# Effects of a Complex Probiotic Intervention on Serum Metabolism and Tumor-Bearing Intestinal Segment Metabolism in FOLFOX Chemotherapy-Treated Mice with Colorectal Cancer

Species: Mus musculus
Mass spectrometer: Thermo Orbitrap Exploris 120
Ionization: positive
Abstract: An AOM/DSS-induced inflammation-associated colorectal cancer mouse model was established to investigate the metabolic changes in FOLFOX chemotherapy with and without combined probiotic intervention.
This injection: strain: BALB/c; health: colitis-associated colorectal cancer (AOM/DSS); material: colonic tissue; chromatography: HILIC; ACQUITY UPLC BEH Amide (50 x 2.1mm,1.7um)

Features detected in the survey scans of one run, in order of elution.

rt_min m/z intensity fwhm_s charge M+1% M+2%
0.98 272.160 7.9e5 10 1 16 -
0.98 283.103 4.3e5 5 - - -
0.98 321.059 2.5e5 6 - - -
0.98 305.085 1.8e5 6 - - -
0.99 151.061 8.6e5 5 1 8 -
0.99 150.112 7.3e5 5 - - -
0.99 138.055 2.6e5 4 - - -
0.99 168.025 2.2e5 15 - - -
0.99 200.996 1.8e5 25 - - -
0.99 424.218 1.6e5 8 - - -
0.99 176.082 1.3e5 25 - - -
1.00 140.002 9.3e5 24 - - -
1.00 393.225 2.9e5 17 1 21 -
1.00 409.199 2.4e5 17 1 32 -
1.00 167.048 2.3e5 25 - - -
1.01 232.129 1.6e6 3 1 8 -
1.01 181.028 1.0e6 25 - - -
1.01 407.240 1.0e6 7 1 27 -
1.01 122.081 5.1e5 25 - - -
1.01 335.221 5.0e5 14 1 26 -
1.01 254.111 4.5e5 4 - - -
1.01 107.967 3.3e5 14 - - -
1.01 184.003 3.2e5 15 - - -
1.01 123.941 3.1e5 14 - - -
1.01 139.915 3.0e5 13 - - -
1.01 310.116 1.3e5 8 - - -
1.03 165.051 1.6e6 25 - - -
1.03 158.165 6.8e5 20 - - -
1.03 423.214 6.7e5 7 - - -
1.03 270.085 4.4e5 4 - - -
1.03 199.999 3.5e5 21 - - -
1.03 113.046 3.0e5 23 - - -
1.03 305.153 2.5e5 7 - - -
1.03 466.329 2.2e5 7 - - -
1.03 188.176 2.1e5 20 - - -
1.03 89.107 1.3e5 17 - - -
1.04 199.001 4.2e5 28 - - -
1.04 88.050 3.4e5 25 - - -
1.04 355.248 1.8e5 9 - - -
1.05 184.064 1.2e6 5 - - -
1.05 262.139 5.2e5 4 - - -
1.05 139.050 4.4e5 4 - - -
1.05 375.130 3.4e5 6 - - -
1.05 124.024 2.8e5 19 - - -
1.05 222.019 2.2e5 4 - - -
1.05 239.102 1.7e5 5 - - -
1.05 206.046 1.6e5 3 - - -
1.06 114.091 2.2e5 29 - - -
1.06 350.210 1.9e5 7 - - -
1.06 267.072 1.8e5 20 - - -
1.07 96.922 3.5e5 5 - - -
1.07 489.214 3.1e5 4 1 30 36
1.07 112.896 3.0e5 5 - - -
1.07 80.948 2.7e5 4 - - -
1.07 473.240 2.0e5 4 - - -
1.07 496.318 1.9e5 3 - - -
1.07 242.054 1.9e5 3 - - -
1.07 161.071 1.5e5 25 - - -
1.07 774.540 1.5e5 17 1 51 -
1.07 592.397 1.3e5 11 - - -
1.08 331.205 9.5e5 5 1 18 -
1.08 90.091 4.1e5 31 - - -
1.08 204.097 3.5e5 4 - - -
1.08 438.358 3.0e5 3 - - -
1.08 226.079 2.0e5 3 - - -
1.08 250.093 1.8e5 5 - - -
1.08 431.256 1.5e5 4 - - -
1.08 130.166 1.3e5 6 - - -
1.09 410.326 5.2e5 5 1 23 -
1.09 79.230 2.9e5 2 - - -
1.09 156.984 2.8e5 7 - - -
1.09 79.008 2.5e5 2 - - -
1.09 244.079 2.2e5 7 - - -
1.09 740.085 1.9e5 5 - - -
1.09 738.086 1.9e5 7 - - -
1.09 326.215 1.9e5 7 - - -
1.09 260.053 1.8e5 5 - - -
1.09 580.397 1.8e5 10 1 35 -
1.09 742.085 1.5e5 4 - - -
1.10 731.999 7.2e5 9 - - -
1.10 739.101 6.2e5 9 - - -
1.10 79.452 4.3e5 3 - - -
1.10 718.021 4.1e5 9 - - -
1.10 730.002 3.9e5 8 - - -
1.10 720.018 3.5e5 9 - - -
1.10 222.097 2.8e5 7 - - -
1.10 722.016 2.7e5 13 - - -
1.10 357.278 2.7e5 7 1 35 -
1.10 714.027 2.5e5 14 - - -
1.10 343.005 1.6e5 13 - - -
1.10 358.979 1.4e5 7 - - -
1.11 733.996 9.6e5 9 - - -
1.11 741.098 7.3e5 10 - - -
1.11 743.095 5.3e5 10 - - -
1.11 737.990 4.0e5 10 - - -
1.11 716.024 3.7e5 10 - - -
1.11 737.103 3.5e5 9 - - -
1.11 267.058 3.3e5 4 - - -
1.11 745.092 3.1e5 10 - - -
1.11 307.074 2.8e5 5 - - -
